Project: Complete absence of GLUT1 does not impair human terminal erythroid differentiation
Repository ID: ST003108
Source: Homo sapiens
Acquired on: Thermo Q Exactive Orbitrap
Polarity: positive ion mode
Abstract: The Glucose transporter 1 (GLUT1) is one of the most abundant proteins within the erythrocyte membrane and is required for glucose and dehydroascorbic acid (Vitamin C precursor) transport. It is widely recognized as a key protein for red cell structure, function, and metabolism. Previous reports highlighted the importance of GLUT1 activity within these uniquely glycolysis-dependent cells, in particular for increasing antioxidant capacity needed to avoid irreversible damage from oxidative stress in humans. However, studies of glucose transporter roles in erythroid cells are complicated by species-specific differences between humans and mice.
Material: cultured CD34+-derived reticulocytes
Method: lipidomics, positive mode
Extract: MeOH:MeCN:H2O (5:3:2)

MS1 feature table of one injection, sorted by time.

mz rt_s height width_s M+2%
268.9982 18 2.5e7 6 1
186.9953 18 1.0e7 6 -
448.9783 18 9.1e6 6 7
464.9524 18 8.7e6 6 13
316.9201 18 7.6e6 6 -
292.8756 18 6.8e6 5 -
366.9753 18 6.7e6 6 -
546.9554 18 5.7e6 4 15
530.9815 18 5.3e6 6 -
480.9263 18 4.5e6 5 -
433.0044 18 4.3e6 6 -
562.9293 18 3.8e6 4 -
463.0498 18 3.6e6 5 -
294.8732 18 3.4e6 5 -
180.9038 18 3.3e6 10 -
398.9232 18 3.1e6 5 -
397.0207 18 3.1e6 5 -
351.0014 18 3.0e6 6 -
628.9581 18 2.7e6 4 -
522.9110 18 2.6e6 5 -
440.9078 18 2.6e6 5 -
479.0239 18 2.5e6 5 -
515.0077 18 2.5e6 6 -
424.9338 18 2.4e6 5 -
538.8849 18 2.2e6 5 -
612.9844 18 2.0e6 5 -
644.9320 18 1.9e6 4 -
456.8818 18 1.8e6 5 -
506.9372 18 1.8e6 5 -
318.9181 18 1.7e6 5 -
578.9033 18 1.6e6 4 -
620.8878 18 1.5e6 4 -
241.0083 18 1.5e6 7 -
496.9001 18 1.5e6 5 -
710.9609 18 1.4e6 4 -
604.9139 18 1.4e6 4 -
561.0268 18 1.3e6 4 -
554.8588 18 1.2e6 4 -
726.9348 18 1.2e6 4 -
524.9082 18 1.2e6 5 -
540.8823 18 1.1e6 4 -
660.9060 18 1.1e6 4 -
442.9049 18 1.1e6 5 -
597.0103 18 1.0e6 5 -
702.8901 18 1.0e6 4 -
458.8789 18 9.9e5 4 -
636.8617 18 9.5e5 4 -
686.9166 18 9.2e5 4 -
412.9946 18 9.1e5 5 -
643.0297 18 9.1e5 4 -
332.8941 18 9.1e5 5 -
694.9870 18 8.7e5 5 -
358.9047 18 8.5e5 5 -
494.9976 18 7.6e5 5 -
564.9275 18 7.4e5 5 -
299.9830 18 7.2e5 5 -
556.8563 18 6.9e5 4 -
580.8697 18 6.9e5 5 -
508.9340 18 6.8e5 5 -
472.8558 18 6.8e5 4 -
414.8969 18 6.7e5 5 -
606.9120 18 6.6e5 4 -
577.0006 18 6.4e5 5 -
808.9356 18 6.3e5 6 -
198.8760 18 5.7e5 7 -
659.0034 18 5.6e5 5 -
374.8786 18 5.6e5 4 -
256.9824 18 4.6e5 5 -
358.8213 18 4.3e5 5 -
474.8528 18 4.2e5 5 -
470.9531 18 4.0e5 5 -
360.9016 18 3.6e5 5 -
214.8499 18 3.2e5 6 -
376.8759 18 3.2e5 4 -
552.9561 18 3.1e5 5 -
146.0188 18 2.7e5 6 -
300.9461 19 2.0e7 6 14
136.9401 19 1.4e7 6 -
202.9692 19 1.3e7 6 7
218.9432 19 1.1e7 6 -
382.9491 19 6.7e6 6 14
196.8778 19 3.7e6 8 -
234.9171 19 2.3e6 5 -
138.9382 19 2.3e6 6 -
220.9413 19 1.5e6 5 -
212.8517 19 1.4e6 7 -
160.9013 19 9.8e5 5 -
482.9240 19 8.9e5 5 -
289.1410 19 8.7e5 4 -
144.9274 19 6.4e5 5 -
400.9208 19 6.1e5 5 -
324.9072 19 5.1e5 4 -
262.9067 19 5.0e5 6 -
308.9335 19 4.7e5 4 -
278.8813 19 4.4e5 6 -
242.9616 19 4.4e5 5 -
360.8840 19 3.5e5 4 -
374.7950 19 3.0e5 5 -
246.9331 19 2.5e5 6 -
226.9876 19 2.2e5 5 -
348.8862 20 4.8e5 9 -
158.9219 20 4.4e5 11 -
174.8959 20 3.2e5 9 -
370.8681 20 3.0e5 6 -
332.9119 20 2.8e5 7 -
364.8601 20 2.7e5 7 -
191.0766 20 2.5e5 5 -
386.8421 20 2.1e5 6 -
411.2964 22 7.0e5 9 -
326.9043 22 5.4e5 10 -
310.9303 22 5.2e5 10 -
227.1155 22 3.3e5 9 -
360.0326 22 2.8e5 10 -
293.1744 22 2.7e5 8 -
311.1851 23 1.9e6 5 -
349.1410 23 1.1e6 5 -
333.1670 23 9.8e5 5 -
288.9483 23 9.3e5 14 -
371.1227 23 6.0e5 5 -
523.3144 23 5.1e5 5 -
485.3584 23 4.6e5 5 -
304.9223 23 3.8e5 13 -
355.1492 23 3.5e5 5 -
237.1123 23 2.9e5 4 -
379.1308 23 2.7e5 9 -
147.1128 23 2.4e5 23 -
387.0967 23 2.4e5 5 -
529.9865 23 2.3e5 9 -
615.1795 24 7.5e6 4 8
298.1779 24 2.1e6 4 -
266.9665 24 1.2e6 31 -
282.2039 24 1.2e6 4 -
228.1958 24 8.8e5 5 -
295.1904 24 6.9e5 5 -
508.0030 24 4.1e5 28 -
322.0770 24 3.9e5 17 -
184.0734 24 3.1e5 14 -
391.2354 24 2.9e5 4 -
428.0366 24 2.3e5 28 -
355.1280 25 1.9e6 5 6
339.1543 25 1.6e6 5 -
371.1020 25 6.6e5 5 -
437.1312 25 4.0e5 4 -
421.1572 25 2.3e5 4 -
453.1051 25 1.9e5 4 -
317.1721 25 1.8e5 5 -
369.0662 27 5.1e5 4 -
189.0862 27 4.3e5 4 -
426.3212 27 3.9e5 4 -
353.0921 27 3.8e5 4 -
287.0631 27 2.9e5 4 -
385.0400 27 2.7e5 4 -
271.0891 27 2.6e5 4 -
451.0693 27 2.0e5 4 -
352.2480 29 1.9e5 4 -
239.1263 31 2.0e5 7 -
225.1485 32 1.2e6 4 -
419.2667 33 2.2e5 6 -
341.1752 36 1.9e5 8 -
599.3900 37 3.6e5 4 -
366.2638 37 2.4e5 4 -
424.3165 37 2.2e5 4 -
296.2219 38 1.5e7 5 2
339.1331 38 1.5e7 5 6
323.1591 38 1.2e7 5 2
355.1069 38 5.7e6 5 14
317.1512 38 5.5e6 5 7
301.1770 38 2.5e6 8 -
639.3029 38 1.7e6 4 -
421.1360 38 1.7e6 6 -
405.1622 38 1.2e6 6 -
167.0702 38 1.2e6 5 -
623.3290 38 1.2e6 4 -
437.1102 38 7.0e5 6 -
227.1276 38 5.2e5 5 -
283.1902 38 4.7e5 5 -
149.0597 38 4.5e5 5 -
503.1393 38 4.3e5 6 -
397.0918 38 3.6e5 5 -
223.1328 38 3.6e5 4 -
361.1857 38 3.5e5 4 -
377.1633 38 3.1e5 4 -
376.1415 38 2.9e5 4 -
487.1654 38 2.6e5 8 -
381.1179 38 2.4e5 4 -
377.1387 38 2.1e5 4 -
519.1135 38 2.1e5 6 -
358.1686 38 2.1e5 4 -
721.3060 38 1.9e5 4 -
384.2926 40 7.9e5 6 -
473.2646 44 4.2e5 5 -
599.3901 44 3.5e5 5 -
195.1015 45 3.9e5 4 -
395.2426 45 1.9e5 5 -
267.1223 46 2.2e7 5 2
341.1955 46 1.0e7 5 3
435.2139 46 9.6e6 5 5
414.2845 46 7.8e6 5 4
285.1329 46 7.4e6 5 -
397.2581 46 6.6e6 5 3
323.1849 46 4.8e6 5 -
419.2399 46 4.5e6 5 -
259.1691 46 1.0e6 5 -
455.3111 46 9.8e5 5 -
379.2475 46 5.0e5 5 -
594.1599 46 4.7e5 4 -
163.1112 46 2.5e5 5 -
384.7720 49 2.4e5 13 -
453.4163 50 5.8e5 5 -
395.3633 50 3.0e5 4 -
370.2588 50 2.5e5 5 -
467.3958 54 3.1e5 7 -
184.0819 55 6.2e5 113 -
301.2850 55 5.5e5 5 -
165.0510 55 3.6e5 73 15
181.0285 55 3.5e5 85 -
225.1084 55 2.3e5 79 -
274.2740 56 7.5e5 5 -
768.5365 56 2.5e5 14 13
200.2373 58 1.5e6 7 -
158.1652 62 3.4e5 66 -
214.2529 64 8.8e6 7 -
230.2479 67 1.5e6 7 -
199.9991 67 5.0e5 124 -
223.0637 67 3.3e5 7 -
244.1394 67 3.0e5 126 -
304.2998 68 2.1e6 5 -
378.2405 75 9.2e5 12 -
492.3898 75 2.5e5 5 -
437.3740 75 2.5e5 4 -
448.3635 76 3.9e5 5 -
301.1412 77 3.2e5 7 -
288.2898 77 2.2e5 5 -
404.3372 77 2.2e5 5 -
299.3058 80 1.8e5 5 -
713.4217 82 5.9e5 4 -
441.7881 82 2.3e5 4 -
228.2686 85 2.4e6 7 -
298.3469 85 4.9e5 7 -
380.2558 88 7.5e6 9 3
264.2684 88 1.7e6 9 -
362.2452 88 5.4e5 9 -
402.2378 88 3.9e5 8 -
882.5679 88 3.2e5 5 -
452.2770 89 2.8e5 5 -
332.3309 90 7.6e6 5 3
223.0635 90 3.2e5 5 -
297.0823 92 4.2e5 5 -
351.3368 92 3.0e5 4 -
313.3211 92 2.8e5 4 -
482.3240 92 2.4e5 4 -
339.2893 92 2.4e5 7 -
541.3514 92 1.9e5 5 -
242.2840 93 6.3e6 5 2
502.2927 93 4.3e6 7 5
227.2230 93 1.7e6 59 -
361.2736 93 3.6e5 4 -
200.0594 93 3.2e5 135 -
526.2928 93 2.6e5 7 -
412.3418 93 2.0e5 4 -
520.3398 94 2.9e6 5 5
258.2791 96 3.4e6 5 -
382.2717 96 1.1e6 10 3
400.3422 97 2.8e6 5 -
281.2951 97 2.6e6 5 -
314.3417 97 2.9e5 4 -
466.3294 97 2.0e5 8 -
282.2793 98 3.2e5 5 -
650.4027 99 2.7e5 4 -
284.3312 101 1.3e6 5 -
546.3555 101 5.3e5 5 -
496.3395 102 3.6e7 4 5
326.3780 102 2.0e6 6 -
426.3575 102 2.0e6 4 -
518.3216 102 1.3e6 4 -
594.3763 102 1.2e6 4 -
466.2930 102 7.6e5 4 -
534.2956 102 5.6e5 4 -
327.3369 102 5.3e5 4 -
299.3056 102 2.0e5 4 -
414.3576 103 5.4e5 4 -
331.3106 103 3.8e5 5 -
680.3766 103 2.9e5 4 -
678.4336 103 2.6e5 6 -
316.3210 103 1.9e5 8 -
454.2926 105 3.2e6 4 -
526.3140 105 2.3e6 4 -
583.3239 105 2.0e6 4 -
601.3345 105 1.0e6 4 -
341.3049 105 7.2e5 5 -
610.3347 105 5.1e5 4 -
277.1756 105 3.1e5 134 -
538.3145 105 2.7e5 5 -
504.3084 105 2.1e5 7 -
522.3554 106 6.3e6 5 5
475.2971 106 2.6e6 4 -
624.3502 106 1.9e6 5 -
533.3501 106 1.8e6 4 -
552.3294 106 9.8e5 5 -
622.4077 106 2.3e5 9 -
544.3373 106 2.2e5 5 -
439.3414 106 2.0e5 5 -
330.3365 107 9.2e5 5 -
256.2998 107 2.2e5 4 -
360.3624 109 3.0e6 5 -
530.3242 109 1.6e6 7 -
480.3086 109 1.2e6 7 -
480.3447 109 7.1e5 7 -
652.3820 109 4.1e5 5 -
636.4231 109 4.0e5 5 -
578.3452 109 3.8e5 5 -
580.3612 109 3.4e5 9 -
747.4788 109 2.2e5 4 -
482.4052 109 2.1e5 13 -
482.3608 110 1.6e6 4 -
371.1013 110 4.5e5 10 -
463.1306 110 4.4e5 4 -
297.0825 110 3.6e5 5 -
223.0636 110 3.2e5 5 -
445.1201 110 2.0e5 5 -
510.3557 111 2.7e6 7 5
650.4388 111 1.6e6 5 8
558.3191 111 2.9e5 4 -
731.4841 111 2.3e5 5 -
438.3789 111 2.0e5 12 -
690.4574 113 4.8e5 5 -
680.4493 113 2.4e5 7 -
300.2898 113 2.1e5 8 -
508.3765 114 1.3e6 4 -
309.3264 115 1.8e6 4 -
327.3006 115 6.2e5 4 -
564.3661 115 2.7e5 6 -
494.3606 115 2.0e5 5 -
428.3734 116 2.1e6 4 -
464.3136 116 8.2e5 4 -
694.4647 116 4.9e5 4 -
466.3298 116 2.0e5 4 -
270.3154 118 5.4e5 6 -
286.3103 118 5.3e5 5 -
778.5579 118 2.3e5 6 -
532.3394 119 9.6e5 6 -
566.3810 119 2.8e5 5 -
608.3916 119 2.5e5 5 -
496.4204 119 2.1e5 9 -
312.3621 119 1.8e5 5 -
524.3705 120 1.1e8 5 5
546.3524 120 3.8e6 5 -
582.4234 120 2.9e6 5 -
562.3263 120 1.6e6 4 -
622.4070 120 5.4e5 4 -
259.1689 120 3.7e5 5 -
850.5791 120 2.5e5 8 -
184.0730 120 2.5e5 8 -
359.3415 120 2.5e5 5 -
452.3945 120 2.2e5 8 -
506.3598 120 1.9e5 4 -
808.5683 122 5.3e6 5 -
580.3604 122 1.5e6 4 -
830.5513 122 3.4e5 6 -
703.5376 122 2.6e5 4 -
674.4619 123 2.0e7 5 -
715.4882 123 8.6e6 5 -
482.3239 123 3.5e6 5 -
256.2632 123 1.6e6 10 -
267.1224 123 8.7e5 5 -
323.1850 123 7.5e5 5 -
664.4542 123 5.2e5 6 26
550.3867 123 2.3e5 6 -
219.1741 123 1.9e5 5 -
412.3895 124 1.3e6 6 4
354.3364 124 5.5e5 6 -
336.3259 124 3.9e5 6 -
806.5532 124 3.3e5 12 -
371.1013 125 9.7e5 4 -
554.1761 125 9.2e5 4 -
678.4705 125 8.5e5 8 9
834.5846 125 4.8e5 22 -
430.2712 125 3.2e5 5 -
469.4116 125 2.1e5 4 -
431.0682 125 1.9e5 8 -
510.3922 127 1.8e6 4 -
358.3679 127 1.1e6 5 -
788.5430 127 7.0e5 9 -
508.3766 127 4.9e5 5 -
792.5730 127 3.5e5 5 28
822.5850 127 2.6e5 5 15
538.3870 128 5.9e5 8 -
466.3296 129 2.4e6 4 -
692.4861 131 3.0e5 7 -
592.3977 131 2.3e5 7 -
878.6111 132 5.7e5 8 14
836.6006 133 4.8e6 4 15
832.5688 133 2.8e5 18 -
772.5160 133 1.9e5 5 -
578.3819 135 1.0e6 4 -
594.4131 135 9.4e5 5 -
858.5840 135 4.7e5 8 -
552.4025 135 3.8e5 4 -
760.5484 135 3.1e5 8 15
876.5953 135 2.5e5 11 -
